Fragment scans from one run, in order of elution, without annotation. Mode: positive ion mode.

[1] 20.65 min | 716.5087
327.2357	21
326.2317	100
324.2560	3
281.2301	6
280.2264	46

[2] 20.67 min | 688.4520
688.4439	16
671.4397	10
670.4358	34
530.4028	5
529.3935	16
432.3371	5
431.3343	24
430.3273	100
412.3143	6
366.2599	4
360.1756	20
330.2852	12
329.2775	53
313.2628	4
312.2505	15
283.2711	4
102.0506	5

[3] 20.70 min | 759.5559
446.2524	5
416.3134	5
328.2428	4
327.2346	22
326.2305	100
308.2147	4
306.2426	5
281.2280	11
280.2276	33

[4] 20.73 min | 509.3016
507.2724	14
495.2832	8
494.2921	6
493.2740	24
491.2960	7
478.2764	20
477.2762	51
475.2924	6
474.3221	16
472.3589	7
471.3553	28
460.2500	26
459.2747	7
448.2462	10
442.2289	18
432.2448	14
424.2300	8
416.2991	5
415.3046	24
414.3006	100
378.2954	5
339.2689	9
321.2397	7
281.1729	7
157.0959	5
109.0936	7
108.0854	6
107.0553	8

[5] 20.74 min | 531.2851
531.2839	100
529.3356	14
516.3137	7
514.3027	11
513.2804	16
512.2861	26
511.2784	57
499.2471	12
498.3010	7
496.2879	14
495.2859	27
493.2738	19
484.3118	15
480.2976	9
479.2755	10
478.2702	31
477.2727	60
465.2698	8
459.2690	9
441.2721	7
398.2609	14
352.2636	15
321.1715	8
295.1983	10
280.1723	7
279.1691	13
126.0347	15
109.0994	9

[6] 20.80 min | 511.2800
511.2791	17
509.2725	13
496.2831	8
495.2877	10
494.2746	15
493.2726	41
491.2558	9
477.2758	24
475.2634	9
474.3084	11
460.2550	7
459.2622	9
454.2878	5
449.2531	5
416.2952	9
415.3049	42
414.2974	100
339.2669	9
321.2558	5
295.2421	6
294.2452	15
281.1884	6
279.1574	5
278.1687	6
122.0512	4
119.0886	5
109.0961	6
105.0676	7

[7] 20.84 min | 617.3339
617.3328	100
615.3472	2
614.3353	1
599.3123	2
481.2837	1
480.2887	5
479.2922	13
462.2810	1
461.2785	1
416.2619	1
399.2475	1
395.2651	1
329.1976	1
323.1997	2
319.2059	1
296.1923	1
290.2356	1
281.1901	1
279.1922	1
263.1762	2
255.1973	1
140.0687	1
139.0462	2
122.0528	2
121.0395	7
119.0868	1
109.0971	4
105.0666	1

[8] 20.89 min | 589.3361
589.3364	100
587.3444	1
573.2885	2
571.3502	1
481.2915	1
480.2909	9
479.2879	33
463.2812	1
462.2816	2
461.2718	4
444.2623	2
443.2688	3
400.2602	1
291.1738	1
281.1913	2
279.1848	1
277.2124	1
267.1723	1
111.0548	2
110.0563	2
109.1002	4

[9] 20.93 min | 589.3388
589.3377	100
481.2954	1
480.2978	9
479.2871	33
462.2817	2
461.2784	4
445.2688	1
444.2639	1
443.2627	3
305.1906	2
295.2072	2
287.1833	1
281.1881	4
279.1756	2
253.1888	1
141.0760	1
140.0675	2
139.0826	1
122.0577	3
111.0534	5
110.0620	2
109.1041	4

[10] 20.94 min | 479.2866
479.2899	100
477.2676	8
463.2808	6
462.2741	16
461.2824	32
460.2776	6
445.2359	7
444.2543	6
443.2710	17
441.2565	11
425.2531	5
415.2738	7
394.2544	6
376.2354	5
371.2078	5
343.2226	7
322.2720	6
305.1837	16
295.2137	5
294.2477	13
281.1897	30
279.1722	19
277.1895	6
263.1796	7
261.1660	7
157.1215	5
109.0945	15
105.0653	7

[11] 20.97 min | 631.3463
631.3506	100
629.3700	2
628.5273	1
628.3174	1
599.3131	1
481.2805	2
480.2921	5
479.2892	19
477.2742	3
461.2898	2
444.2373	1
443.2703	3
425.2552	1
364.2345	1
341.2431	1
323.1925	1
304.1774	1
295.2016	2
282.2095	1
281.1935	2
277.1904	2
265.1683	1
263.1675	1
139.0792	1
122.0583	1
121.0392	2
115.0506	1
109.1029	3

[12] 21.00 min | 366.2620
366.2596	53
364.2247	100
348.2429	42
347.2762	30
337.2419	39
334.2078	34
321.2432	61
320.2556	30
313.2526	75
308.2652	73
308.1064	42
305.2640	30
296.2758	32
295.2429	45
294.2260	34
283.2300	41
282.2330	30
277.2500	37
265.2092	37
258.1113	30
149.0947	29
138.0888	33
132.0364	33
125.0527	31
115.1016	38
108.0780	53
95.0473	99
91.0536	34

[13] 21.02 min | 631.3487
631.3474	100
629.3311	1
628.3250	1
612.3512	1
480.2931	5
479.2904	17
477.2671	1
462.2750	1
461.2819	4
444.2581	1
443.2510	2
433.2709	1
426.2312	1
323.2023	1
316.1231	1
305.1920	1
296.2076	1
295.1999	1
287.1769	1
281.1846	3
264.1858	1
263.1801	2
153.0660	2
122.0475	1
121.0375	6
117.0705	1
110.0953	1
109.0970	3

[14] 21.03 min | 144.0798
117.0647	28
113.0289	100
112.0150	38
102.1102	11
99.0187	80

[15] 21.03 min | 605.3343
605.3322	66
603.5251	4
603.3620	7
602.3420	4
590.3421	7
589.3364	20
588.3201	4
495.2881	3
481.2967	6
480.2951	32
479.2902	100
462.3093	4
461.2775	11
443.2733	4
281.1862	4
267.1653	3
263.1762	4
109.0992	13
105.0699	8

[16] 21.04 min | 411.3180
324.2845	4
323.2754	21
322.2733	100
320.2584	3
108.0809	11

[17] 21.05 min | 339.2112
339.2159	100
337.2319	29
325.3214	26
324.2758	31
323.2344	36
320.2585	28
306.3598	23
304.2040	20
303.1993	65
302.2274	28
298.2458	24
296.2893	69
293.2421	27
292.2284	21
288.9977	24
285.1428	39
281.2086	29
279.7635	24
278.2549	20
277.1187	22
271.1538	36
266.2502	51
125.0995	31
123.1576	22
118.0494	37
112.0753	21
97.0645	30
91.0481	65

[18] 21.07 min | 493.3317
491.3270	22
478.2792	34
477.2726	91
475.3233	33
474.3875	27
460.2465	20
459.2614	20
458.2628	21
457.2853	26
456.3235	19
448.2460	25
415.3244	25
380.3171	39
355.2584	25
349.8240	26
337.2437	19
323.1910	20
308.2683	19
303.1629	34
295.1974	20
265.1598	20
130.0350	100
121.0716	71
119.0832	34
109.0975	31
105.0675	27
98.0926	27
91.0484	27

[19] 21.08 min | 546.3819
544.4081	8
529.2758	3
512.3583	4
511.3602	4
495.3309	7
494.3359	39
493.3297	96
477.3250	6
476.3198	36
475.3189	100
457.3012	5
380.3256	3
373.2689	4
356.2547	3
355.2599	6
337.2590	4
295.2078	4
122.0631	4
121.0627	72
104.0518	3
103.0558	12

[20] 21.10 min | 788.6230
788.6158	100
785.3209	1
784.9483	1
775.3614	1
773.3707	1
772.4256	1
754.5051	1
753.3811	1
659.2776	1
603.5353	2
551.3218	1
509.3547	1
500.2767	1
483.3326	1
479.2701	1
475.3219	1
474.3067	1
473.3165	2
442.2206	1
433.2959	1
411.3073	1
382.3416	1
381.3346	3
381.2258	1
380.3252	5
339.2198	1
319.3041	1
293.1888	1

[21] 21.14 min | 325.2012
323.2727	15
322.3067	5
309.2814	7
308.2323	7
307.2910	13
307.1729	8
304.1568	7
291.2068	10
289.7985	6
275.2303	9
273.1902	16
265.1124	5
263.2148	10
262.2105	16
261.1766	10
163.0876	10
133.0448	14
123.0366	12
121.0948	10
117.0768	20
112.9327	4
111.0432	11
110.0982	17
105.0644	13
104.0436	14
93.0310	5
91.0503	100
75.9273	14

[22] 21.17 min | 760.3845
760.3819	100
758.5467	2
758.4019	2
742.3749	3
515.2220	2
461.2823	1
448.3055	2
447.3145	1
444.3216	3
443.3045	6
401.2825	1
390.2692	2
386.3255	1
385.3234	2
382.2417	1
340.2357	1
339.2105	3
338.2247	1
326.2588	2
324.2124	1
323.2004	2
322.2787	2
295.2064	1
282.1005	7
281.1944	3
265.0925	1
264.0903	7
105.0656	1

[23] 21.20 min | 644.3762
642.3711	64
627.3752	41
626.3210	13
625.3694	13
611.3398	14
610.3555	39
609.3412	66
592.3603	14
591.3531	47
526.3564	25
511.2713	14
493.2740	26
455.2720	19
434.2652	11
420.1977	12
419.3427	14
384.2498	11
356.2267	18
355.2271	44
328.2284	12
327.2237	100
323.1913	17
321.2198	14
293.1450	12
269.1384	20
267.1701	12
126.1264	21
109.1051	15

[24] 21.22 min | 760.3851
760.3854	100
758.4141	2
757.4170	1
757.2056	1
742.3853	1
593.3826	1
480.2930	1
462.3132	1
443.2936	1
434.2680	1
340.2374	2
339.2440	1
327.2658	1
326.2593	3
324.2165	1
305.1877	1
295.2179	1
285.1346	1
282.1055	4
281.2044	1
279.1834	1
267.0935	1
266.1029	1
265.0873	2
264.0925	9
263.1722	1
121.0605	1
96.0759	1

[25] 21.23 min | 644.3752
644.3707	28
642.4041	32
641.3478	21
629.3224	17
628.3666	13
627.3671	34
610.3559	43
609.3557	100
592.3521	30
591.3478	62
582.3016	12
526.3505	22
493.2835	17
477.2740	17
465.2750	12
455.2570	15
355.2314	28
348.2446	16
344.2491	13
341.2093	25
327.2305	83
323.2016	24
305.1908	15
295.1969	27
281.1849	14
269.1386	14
109.0936	12
105.0629	12

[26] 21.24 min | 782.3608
782.3721	100
769.3346	4
768.3572	10
767.3639	6
765.5585	3
749.3270	3
710.7070	3
683.2639	3
656.4061	3
502.2731	25
501.2678	46
499.4071	3
483.2556	9
473.2537	4
472.2764	2
471.2599	5
444.3548	3
443.2995	3
440.2348	2
421.3212	4
367.2270	5
362.2313	4
349.2638	3
306.0920	3
305.0855	6
304.0823	24
292.2268	5
289.0696	9

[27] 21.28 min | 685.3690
685.3744	100
683.3969	6
682.3589	4
656.3773	3
652.3380	4
510.2622	5
495.4268	4
480.2921	3
479.2778	5
475.2591	4
473.2352	4
461.2870	6
443.2740	3
439.2120	3
418.2567	3
382.2888	4
357.1826	3
336.2899	4
307.2180	6
296.2151	3
292.2144	4
287.1372	4
281.1824	4
263.1722	4
130.0909	4
130.0401	6
121.0790	4
108.0637	5

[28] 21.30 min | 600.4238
598.3217	23
585.3437	10
584.3968	11
583.4212	12
582.3325	10
569.4088	10
563.3295	8
550.3605	8
545.2858	14
513.3772	9
479.3685	10
479.2838	11
449.3265	12
383.3280	10
376.2902	9
341.1977	8
333.2440	9
323.1971	15
323.0740	9
287.1904	13
282.1009	12
270.0404	8
130.0358	14
124.0762	14
123.0831	7
109.1014	13
105.0756	9
101.0578	100

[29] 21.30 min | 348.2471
346.2849	40
330.3944	29
330.1968	66
329.2023	55
329.0714	88
325.0137	60
322.2321	43
319.0896	71
317.2182	48
313.9586	41
313.2372	66
312.1831	69
309.0039	74
303.2336	36
289.1358	50
280.1229	60
277.1240	59
262.1001	57
243.2044	52
137.0982	97
123.0628	91
110.9987	74
107.0921	64
107.0290	100
105.0433	31
102.0425	83
98.9871	83
95.0838	55

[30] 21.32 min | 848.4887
834.4719	6
833.4603	43
832.4606	100
831.4570	19
781.4169	5
743.4317	4
742.4286	7
714.4352	3
682.3379	3
544.3154	5
543.3149	10
542.3118	11
515.3151	9
514.3111	7
443.2424	3
372.2246	5
371.2172	9
344.2252	15
343.2220	29
273.1558	6
272.1502	10
144.0999	6

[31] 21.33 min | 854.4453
854.4404	92
784.4242	42
783.4189	85
782.4341	35
781.4069	14
736.1207	14
684.3542	38
683.3745	15
593.3052	13
584.2990	63
583.2968	26
582.3043	25
485.2340	13
484.2317	21
483.2210	27
475.2658	15
469.2448	12
455.3110	100
447.3110	12
446.2730	30
444.4209	12
425.2924	22
424.2994	46
412.2657	26
377.1511	17
321.1353	22
315.1442	12
305.1746	12

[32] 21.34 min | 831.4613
831.4589	73
743.4036	21
742.4149	21
714.4257	45
544.3118	22
543.3117	72
542.3101	71
517.2551	45
515.3141	100
514.3181	53
458.3616	20
452.2376	20
434.3216	24
433.3039	37
431.3011	21
424.2726	45
423.2860	19
413.2692	23
402.2597	22
400.2231	21
372.2245	59
371.2234	30
345.2281	25
344.2250	39
343.2176	73
326.2716	26
272.1405	29
144.1022	27

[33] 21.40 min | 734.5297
734.5236	100
732.7308	3
732.5373	9
732.3491	4
731.4301	6
719.4651	8
718.5157	7
718.3566	3
717.4944	48
715.5243	6
702.3831	4
699.3760	3
547.3419	3
533.2726	5
523.3991	4
495.2751	3
411.3214	20
409.2983	3
399.1935	3
373.2739	3
353.2111	3
349.2564	3
341.2067	3
339.1872	3
326.2609	3
322.2771	8
271.1264	3
123.1185	3

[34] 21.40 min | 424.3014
424.3062	100
422.2556	8
408.2758	11
407.2586	6
406.2503	24
396.3097	6
373.2710	6
362.3333	5
355.2630	10
350.2318	5
334.2716	7
327.2637	7
323.2768	7
322.2612	22
308.2554	11
291.0396	6
288.0965	6
280.2744	8
264.2132	5
134.0954	5
122.0647	6
120.0601	5
117.0666	9
114.0864	5
105.0742	6
103.0507	5
95.0781	9
53.0328	6

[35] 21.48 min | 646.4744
646.4708	100
644.3686	8
643.4051	6
631.4480	9
630.4534	23
629.4485	64
627.3970	7
626.3630	6
590.3332	4
585.4381	8
513.2936	5
503.2945	12
497.3492	4
478.2425	4
464.2997	4
441.2606	6
398.3315	4
353.2179	9
351.2203	7
327.1896	5
326.2679	4
323.2842	5
323.1975	7
322.2390	4
309.1839	5
177.1079	5
154.1244	4
130.0435	4

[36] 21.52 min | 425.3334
406.2943	5
323.2786	21
322.2735	100
304.2594	3
108.0802	10

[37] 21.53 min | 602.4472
599.2935	8
587.3789	8
586.4116	59
585.4116	100
582.3155	9
567.3780	8
541.3735	10
488.3136	7
479.3002	14
477.2792	8
461.2613	10
460.2364	7
459.2727	13
415.2602	7
414.3061	7
374.2887	9
372.2522	8
365.2873	7
362.2258	21
355.2549	12
353.2175	11
322.2666	7
309.2014	12
295.2081	16
283.1734	17
282.1020	9
258.1222	7
105.0711	10

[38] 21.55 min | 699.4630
697.3817	78
696.3718	100
684.3985	23
683.3621	18
682.4596	41
681.4433	46
680.7413	18
664.4504	17
654.3763	18
569.0325	16
543.4163	18
525.2722	17
509.4677	17
479.3059	20
463.2974	17
406.2321	20
395.2848	20
375.2044	29
362.2220	67
330.1619	16
326.1630	19
308.2704	19
303.2244	20
294.2408	21
288.1919	16
285.1290	20
272.0949	15
130.0406	16

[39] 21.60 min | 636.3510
634.5127	68
633.3288	14
622.3934	16
621.3445	14
619.3721	21
618.4440	13
616.3185	21
600.3762	11
599.3750	54
537.4739	11
500.2825	11
480.2990	33
479.2857	100
477.2768	26
461.2793	20
423.2321	11
341.2305	17
340.2453	60
325.1896	11
323.2268	12
322.2787	11
318.1808	11
317.2062	23
305.1789	11
294.2294	27
281.1810	18
277.2232	11
267.2506	13

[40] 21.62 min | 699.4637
699.4611	100
697.3776	40
696.3685	27
684.4622	11
683.4440	10
682.4592	20
681.4523	56
672.4753	8
671.4667	5
664.4511	12
663.4521	10
655.4630	5
636.4330	5
444.3395	21
431.2407	8
430.2271	24
412.2107	13
411.2163	5
395.2904	11
392.2062	11
375.1927	9
367.2998	6
357.1758	5
343.2953	12
326.2750	7
312.1417	16
308.2570	10
297.2841	14

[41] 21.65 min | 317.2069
317.2074	100
315.2044	2
315.0869	2
301.2145	2
300.2222	2
299.2405	3
291.1100	3
290.3085	2
283.2983	3
280.2030	1
276.9926	2
269.8501	1
266.2018	3
263.1693	2
262.1012	2
165.0320	1
149.0985	3
130.0565	2
123.0470	2
115.0448	4
109.0995	3
108.9997	3
106.0843	3
105.0820	1
103.0445	2
95.0804	5
93.0599	2
91.0656	3

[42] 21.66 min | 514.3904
512.3521	9
498.3603	21
497.3693	87
496.2854	52
495.2830	100
478.2742	18
477.2729	47
459.2560	18
443.2690	9
431.2603	10
410.2965	9
398.1586	10
395.3834	9
372.2223	10
371.2290	42
327.2031	12
323.2715	22
322.2894	16
299.2051	13
294.2561	9
283.1732	16
282.1967	12
281.1880	68
279.1794	10
269.1912	20
122.0621	9
109.1011	23
105.0703	9

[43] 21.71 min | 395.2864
320.2562	14
309.2737	3
308.2620	7
296.2827	4
295.2426	18
294.2405	100
277.2291	5
261.1882	3
136.0731	3
126.0870	7
120.0799	4
114.0726	3
108.0858	8
107.0870	4
93.0653	4

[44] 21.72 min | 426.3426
424.3218	30
410.3205	31
409.3120	100
409.1134	36
408.3253	9
395.2862	12
393.2210	12
382.1297	12
381.1165	28
373.2796	30
370.2715	11
365.3049	13
356.2569	10
355.2593	57
338.2544	23
337.2567	11
337.1355	10
336.1161	30
335.1180	15
322.2691	24
322.1074	11
309.2565	16
308.2526	37
292.0843	10
291.0739	34
283.1691	64
111.0791	10
105.0678	20

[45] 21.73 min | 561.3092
559.4131	6
558.3397	4
543.3137	8
526.3038	6
525.3008	17
512.2829	8
511.2863	30
495.2706	5
494.2738	30
493.2686	100
483.2779	5
475.2533	28
473.5247	5
466.2773	32
465.2774	91
355.2256	16
342.2299	6
341.2097	35
324.2029	8
323.1994	50
308.2534	5
305.1959	11
296.2110	8
295.2006	36
276.1534	5
267.1835	10
109.1025	15
105.0702	4

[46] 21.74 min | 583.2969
583.3016	100
581.2917	6
580.4327	6
569.4119	5
567.3062	8
565.2888	13
563.2950	5
551.2713	5
550.8054	5
532.2990	6
529.2913	7
479.2513	4
442.2427	4
439.2765	5
437.3362	5
430.3205	4
403.2815	5
400.2294	4
382.2415	8
356.2679	5
341.2515	5
339.2543	8
313.2762	6
311.1828	5
294.2424	6
275.2012	5
262.1525	4
145.1071	4

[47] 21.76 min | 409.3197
407.3202	46
394.2208	58
393.2896	38
392.2054	45
390.3327	38
380.2854	43
373.3267	41
373.1617	58
320.2592	100
303.1774	39
300.1415	60
297.1984	40
294.2435	40
294.1378	48
293.2329	51
289.1991	61
276.1569	52
275.2062	42
267.2605	49
253.1515	42
136.0680	43
123.0590	47
119.0795	46
117.0934	40
112.0683	38
109.0942	55
105.0711	41
101.0537	45

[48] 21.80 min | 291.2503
289.3489	23
277.2473	59
273.2058	100
261.1486	26
145.0948	10
144.9696	32
138.0563	60
123.1084	68
111.1074	40
109.0981	39
91.0518	11

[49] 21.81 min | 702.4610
702.4614	19
686.4612	7
685.4573	15
684.4590	29
666.4262	3
544.4201	5
543.4097	14
446.3432	6
445.3417	28
444.3416	100
426.3234	5
376.2378	4
361.1797	3
360.1772	16
344.2972	16
343.2927	68
332.1865	5
326.2647	27
297.2923	5
119.0779	5

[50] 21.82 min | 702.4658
702.4584	23
686.4661	5
685.4648	13
684.4456	30
544.4073	8
543.4070	19
446.3367	5
445.3445	26
444.3417	100
426.3365	7
361.1763	3
360.1750	23
345.2949	7
344.3015	15
343.2932	74
332.1827	5
327.2758	6
326.2671	29
308.2592	5
297.2889	3
280.2661	5
119.0803	7
102.0503	6

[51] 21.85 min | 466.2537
466.2570	100
464.2998	4
463.3112	2
451.9183	2
450.2948	2
449.2808	2
448.3445	2
429.2026	2
424.2756	2
413.2311	2
408.2481	2
397.3043	2
380.3036	2
377.2941	1
339.2530	2
336.2883	4
310.0688	2
302.2383	1
296.2438	2
295.2349	2
294.2383	13
277.2165	1
252.0436	2
127.0904	1
123.1179	2
109.1060	3
108.0971	2
91.0501	2

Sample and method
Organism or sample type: Bacillus subtilis
Mass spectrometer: micrOTOF-Q II
Sample: extract: ethyl acetate; method: C18 reverse phase, ESI positive, micrOTOF-Q II; medium: A1 liquid medium; material: bacterial culture extract; insecticidal activity class: C
Data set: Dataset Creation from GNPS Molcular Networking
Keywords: Marine, Bacteria
Accession: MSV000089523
